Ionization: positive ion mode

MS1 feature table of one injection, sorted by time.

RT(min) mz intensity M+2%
1.52 189.123 4.4e1 -
1.52 409.018 3.4e1 -
1.52 245.078 2.6e1 -
1.52 589.063 2.5e1 -
1.52 187.105 1.7e1 -
1.53 277.027 4.7e1 -
1.53 147.028 4.1e1 -
1.53 134.043 1.7e1 -
1.54 201.039 6.4e1 -
1.54 173.042 2.9e1 -
1.54 201.956 2.3e1 -
1.54 338.581 2.1e1 -
1.55 201.036 8.0e1 -
1.55 259.040 6.1e1 -
1.55 127.036 4.7e1 -
1.55 175.111 3.5e1 -
1.55 526.025 2.7e1 -
1.55 588.063 1.9e1 -
1.55 247.043 1.7e1 -
1.56 127.039 5.4e1 -
1.56 183.025 2.0e1 -
1.56 363.540 1.8e1 -
1.56 439.099 1.9e1 -
1.59 113.964 2.4e1 -
1.63 133.059 1.8e1 -
1.66 130.966 2.7e1 -
1.66 148.061 2.5e1 -
1.67 229.153 1.8e1 -
1.68 104.107 1.9e1 -
1.73 158.960 3.6e1 -
1.73 643.170 2.0e1 -
1.75 141.959 4.8e1 -
1.75 130.969 1.9e1 -
1.81 128.952 2.7e1 -
1.82 385.079 7.3e1 -
1.82 313.570 4.1e1 -
1.82 673.173 3.0e1 -
1.82 290.565 2.8e1 -
1.83 538.124 6.7e1 -
1.83 697.089 4.5e1 -
1.83 190.073 3.5e1 -
1.84 113.966 3.0e1 -
1.84 816.277 2.8e1 -
1.84 387.983 2.1e1 -
1.84 343.998 2.0e1 -
1.85 542.050 4.3e1 -
1.85 267.058 3.4e1 -
1.85 543.054 2.5e1 -
1.87 229.152 5.7e1 -
1.88 261.056 2.5e1 -
1.88 830.281 2.3e1 -
1.89 307.582 7.3e1 -
1.89 219.132 4.1e1 -
1.89 525.188 1.7e1 -
1.89 666.060 6.4e1 -
1.89 289.969 5.5e1 -
1.89 355.073 5.5e1 -
1.89 538.114 4.9e1 -
1.89 290.978 3.2e1 -
1.89 298.564 2.9e1 -
1.89 471.037 2.7e1 -
1.89 213.975 2.2e1 -
1.90 308.085 7.1e1 -
1.90 221.094 3.5e1 -
1.90 290.132 2.1e1 -
1.90 535.186 2.0e1 -
1.90 275.557 1.9e1 -
1.91 241.153 6.6e1 -
1.91 152.057 4.9e1 -
1.91 450.193 3.0e1 -
1.92 113.963 3.2e1 -
1.92 247.126 3.2e1 -
1.93 170.042 5.9e1 -
1.94 130.046 1.8e1 -
1.97 133.105 7.2e1 -
1.98 260.158 5.8e1 -
1.98 633.164 4.3e1 -
1.99 268.495 5.2e1 -
1.99 121.065 3.9e1 -
2.00 219.133 2.8e1 -
2.01 128.950 2.7e1 -
2.01 130.968 2.5e1 -
2.02 233.149 3.9e1 -
2.02 311.121 1.8e1 -
2.03 252.106 2.1e1 -
2.04 780.301 6.9e1 -
2.05 447.193 4.3e1 -
2.05 258.140 3.0e1 -
2.05 474.213 2.9e1 -
2.05 116.069 2.6e1 -
2.11 261.145 4.3e1 -
2.11 246.144 2.3e1 -
2.11 317.177 2.1e1 -
2.11 261.043 1.9e1 -
2.12 130.970 2.8e1 -
2.12 241.154 2.7e1 -
2.13 316.148 2.8e1 -
2.16 422.107 7.0e1 -
2.16 275.108 2.2e1 -
2.16 203.137 2.9e1 -
2.16 378.723 2.1e1 -
2.16 166.084 1.8e1 -
2.20 481.106 4.9e1 -
2.21 203.081 5.9e1 -
2.21 175.085 3.0e1 -
2.22 304.150 2.1e1 -
2.22 186.954 2.0e1 -
2.22 113.963 4.5e1 -
2.22 141.960 4.1e1 -
2.23 269.107 3.6e1 -
2.25 574.130 2.2e1 -
2.26 160.072 7.3e1 -
2.27 201.124 1.9e1 -
2.29 239.101 2.3e1 -
2.33 130.967 4.5e1 -
2.33 286.141 7.2e1 -
2.33 141.960 3.7e1 -
2.33 464.214 3.5e1 -
2.34 308.114 2.7e1 -
2.35 283.127 6.2e1 -
2.35 141.957 4.0e1 -
2.35 268.104 2.4e1 -
2.36 169.049 4.2e1 -
2.36 271.069 3.1e1 -
2.37 215.140 3.3e1 -
2.38 127.068 4.7e1 -
2.38 314.178 3.4e1 -
2.41 459.206 3.1e1 -
2.41 318.176 2.2e1 -
2.43 321.091 5.9e1 -
2.43 128.952 3.8e1 -
2.43 121.086 2.5e1 -
2.45 138.055 3.2e1 -
2.45 554.715 2.4e1 -
2.46 343.196 1.7e1 -
2.47 215.140 2.1e1 -
2.48 432.233 1.8e1 -
2.54 318.163 2.4e1 -
2.56 107.048 5.0e1 -
2.59 348.163 1.7e1 -
2.60 379.151 4.9e1 -
2.60 128.954 3.4e1 -
2.61 434.154 2.3e1 -
2.63 128.950 2.7e1 -
2.63 111.018 1.9e1 -
2.63 614.883 1.9e1 -
2.63 504.230 1.7e1 -
2.64 113.962 3.9e1 -
2.64 466.196 1.7e1 -
2.66 249.122 4.8e1 -
2.66 137.026 2.0e1 -
2.67 483.188 3.3e1 -
2.67 186.959 2.1e1 -
2.69 391.216 1.8e1 -
2.71 158.961 6.7e1 -
2.74 281.144 6.4e1 -
2.74 173.129 3.4e1 -
2.75 141.959 4.3e1 -
2.76 229.118 1.8e1 -
2.77 246.145 4.6e1 -
2.77 319.137 2.3e1 -
2.77 130.966 4.2e1 -
2.77 158.080 2.2e1 -
2.79 516.228 4.8e1 -
2.79 242.151 4.1e1 -
2.79 143.117 2.2e1 -
2.80 141.955 3.1e1 -
2.80 111.021 2.1e1 -
2.84 346.197 2.1e1 -
2.86 132.101 4.0e1 -
2.88 281.104 3.4e1 -
2.88 177.056 2.1e1 -
2.92 344.170 1.9e1 -
2.93 342.209 6.7e1 -
2.93 335.111 6.0e1 -
2.93 350.065 5.1e1 -
2.93 229.154 3.8e1 -
2.93 351.065 2.8e1 -
2.94 243.131 7.5e1 -
2.96 332.214 4.2e1 -
2.97 435.142 5.4e1 -
2.98 229.156 3.7e1 -
3.02 347.040 3.4e1 -
3.03 111.019 2.4e1 -
3.03 186.954 1.9e1 -
3.06 206.044 3.9e1 -
3.06 501.126 2.7e1 -
3.07 113.964 5.1e1 -
3.07 431.239 2.3e1 -
3.10 253.118 5.6e1 -
3.10 141.960 3.7e1 -
3.10 490.168 3.3e1 -
3.11 318.161 1.6e1 -
3.12 111.021 2.1e1 -
3.12 177.055 1.9e1 -
3.14 158.961 7.6e1 -
3.15 186.958 2.1e1 -
3.16 459.219 1.9e1 -
3.17 288.187 3.3e1 -
3.17 141.957 2.9e1 -
3.19 261.144 3.9e1 -
3.19 237.085 3.3e1 -
3.19 192.067 2.1e1 -
3.20 130.064 2.4e1 -
3.20 159.089 4.5e1 -
3.20 263.139 3.0e1 -
3.20 303.142 2.8e1 -
3.22 376.174 2.5e1 -
3.22 309.163 2.3e1 -
3.22 209.092 1.9e1 -
3.23 308.162 4.0e1 -
3.23 165.051 3.9e1 -
3.25 237.122 6.0e1 -
3.25 140.068 2.3e1 -
3.26 302.122 5.3e1 -
3.26 182.077 1.7e1 -
3.26 115.961 1.7e1 -
3.27 743.197 2.4e1 -
3.27 386.085 2.3e1 -
3.27 486.014 2.2e1 -
3.28 111.018 2.4e1 -
3.32 441.097 7.0e1 -
3.32 128.951 4.1e1 -
3.32 419.113 3.9e1 -
3.32 383.089 3.2e1 -
3.32 169.047 2.0e1 -
3.33 113.964 4.5e1 -
3.33 457.066 2.6e1 -
3.35 757.221 4.9e1 -
3.35 596.322 2.7e1 -
3.35 132.098 1.7e1 -
3.36 568.291 5.4e1 -
3.36 263.139 5.0e1 -
3.36 486.003 1.8e1 -
3.37 195.063 7.0e1 -
3.37 425.045 5.5e1 -
3.37 1214.176 3.7e1 -
3.37 441.007 3.5e1 -
3.37 179.054 2.6e1 -
3.37 633.027 2.1e1 -
3.37 481.027 1.9e1 -
3.37 396.005 1.9e1 -
3.37 387.088 6.6e1 -
3.37 145.031 4.0e1 -
3.37 581.150 3.5e1 -
3.37 305.991 2.6e1 -
3.38 524.732 4.7e1 -
3.39 464.173 4.8e1 -
3.39 190.047 3.9e1 -
3.39 611.163 2.2e1 -
3.40 552.245 3.1e1 -
3.41 361.106 3.2e1 -
3.42 130.966 4.4e1 -
3.42 141.959 2.8e1 -
3.43 444.205 6.9e1 -
3.44 307.099 2.6e1 -
3.46 727.191 2.0e1 -
3.46 147.043 2.0e1 -
3.47 307.171 3.5e1 -
3.47 447.223 1.9e1 -
3.47 227.174 1.7e1 -
3.48 111.018 2.9e1 -
3.48 545.164 2.1e1 -
3.49 297.055 7.2e1 -
3.49 105.031 2.0e1 -
3.50 583.163 4.3e1 -
3.52 421.210 2.0e1 -
3.52 186.955 1.9e1 -
3.52 344.176 1.8e1 -
3.53 530.256 2.3e1 -
3.53 627.146 1.7e1 -
3.54 826.082 5.6e1 -
3.54 827.085 4.7e1 -
3.54 305.986 2.2e1 -
3.54 556.104 1.9e1 -
3.55 386.081 6.7e1 -
3.55 439.996 5.5e1 -
3.55 594.795 5.4e1 -
3.55 369.075 3.0e1 -
3.55 111.022 2.3e1 -
3.55 556.095 2.1e1 -
3.56 195.064 6.5e1 -
3.56 795.142 3.0e1 -
3.56 145.025 1.7e1 -
3.57 439.190 2.5e1 -
3.58 377.174 2.9e1 -
3.59 245.184 3.7e1 -
3.60 680.056 2.8e1 -
3.61 1214.206 6.7e1 -
3.61 1183.263 6.2e1 -
3.61 608.602 5.4e1 -
3.61 642.283 2.6e1 -
3.62 619.103 2.4e1 -
3.62 338.546 2.1e1 -
3.64 438.188 5.7e1 -
3.64 130.157 3.8e1 -
3.64 334.154 1.9e1 -
3.64 419.149 5.1e1 -
3.65 295.163 7.4e1 -
3.65 565.157 1.8e1 -
3.67 444.213 6.1e1 -
3.68 595.155 5.1e1 -
3.68 479.088 2.3e1 -
3.69 452.166 6.1e1 -
3.70 492.108 3.9e1 -
3.70 386.089 1.8e1 -
3.71 130.967 3.9e1 -
3.71 255.119 3.2e1 -
3.71 401.159 2.9e1 -
3.73 437.195 6.5e1 -
3.73 603.130 3.0e1 -
3.73 111.019 2.7e1 -
3.74 948.769 1.8e1 -
3.75 130.965 4.4e1 -
3.75 128.950 3.3e1 -
3.76 667.842 5.0e1 -
3.76 668.336 4.6e1 -
3.77 452.167 4.5e1 -
3.77 186.957 2.5e1 -
3.79 634.062 6.6e1 -
3.79 682.070 1.7e1 -
3.79 743.198 1.7e1 -
3.80 1795.343 4.6e1 -
3.80 345.209 2.3e1 -
3.80 1199.229 2.1e1 -
3.80 924.611 1.9e1 -
3.81 597.141 7.7e1 -
3.81 1216.218 6.2e1 -
3.81 680.061 6.1e1 -
3.81 1744.411 4.2e1 -
3.81 1185.253 3.3e1 -
3.81 556.239 1.9e1 -
3.81 341.139 2.8e1 -
3.81 675.085 2.4e1 -
3.81 558.245 1.8e1 -
3.82 608.096 8.0e1 -
3.82 681.064 5.3e1 -
3.83 177.053 3.0e1 -
3.83 607.098 2.1e1 -
3.84 727.202 5.9e1 -
3.84 1743.411 3.6e1 -
3.85 614.137 5.0e1 -
3.85 473.244 3.2e1 -
3.85 393.203 2.0e1 -
3.85 675.075 1.9e1 -
3.85 676.083 1.7e1 -
3.86 635.075 6.4e1 -
3.86 619.105 3.8e1 -
3.86 600.106 4.3e1 -
3.86 440.106 3.1e1 -
3.87 207.136 5.8e1 -
3.87 1199.210 5.3e1 -
3.87 1725.426 5.0e1 -
3.87 422.151 3.9e1 -
3.87 1727.452 2.9e1 -
3.88 1764.351 2.0e1 -
3.89 1693.436 7.6e1 -
3.89 1152.286 4.6e1 -
3.89 565.703 3.2e1 -
3.89 591.601 2.2e1 -
3.89 377.141 2.1e1 -
3.89 457.111 1.7e1 -
3.91 486.248 7.1e1 -
3.91 169.047 3.2e1 -
3.91 215.072 2.8e1 -
3.91 328.217 2.1e1 -
3.92 434.275 2.9e1 -
3.92 427.169 4.2e1 -
3.92 1053.280 3.5e1 -
3.92 412.200 3.3e1 -
3.92 627.143 3.0e1 -
3.93 1275.220 5.5e1 -
3.93 191.141 2.7e1 -
3.93 141.958 2.0e1 -
3.93 625.159 1.8e1 -
3.95 609.145 6.3e1 -
3.97 640.268 6.2e1 -
3.97 128.951 3.4e1 -
3.98 593.197 7.4e1 -
3.98 557.255 2.9e1 -
3.98 175.144 2.6e1 -
3.99 583.139 2.1e1 -
3.99 186.949 2.0e1 -
3.99 552.303 1.8e1 -
4.00 632.290 2.9e1 -
4.02 207.138 4.9e1 -
4.03 209.150 5.6e1 -
4.03 177.053 2.4e1 -
4.04 609.173 3.7e1 -
4.04 661.303 2.2e1 -
4.04 127.037 1.6e1 -
4.05 664.057 4.9e1 -
4.06 445.109 4.9e1 -
4.06 592.606 4.2e1 -
4.06 1167.258 3.8e1 -
4.07 1975.515 6.1e1 -
4.07 1716.408 5.0e1 -
4.07 591.602 4.6e1 -
4.07 1977.515 4.2e1 -
4.07 1693.948 3.5e1 -
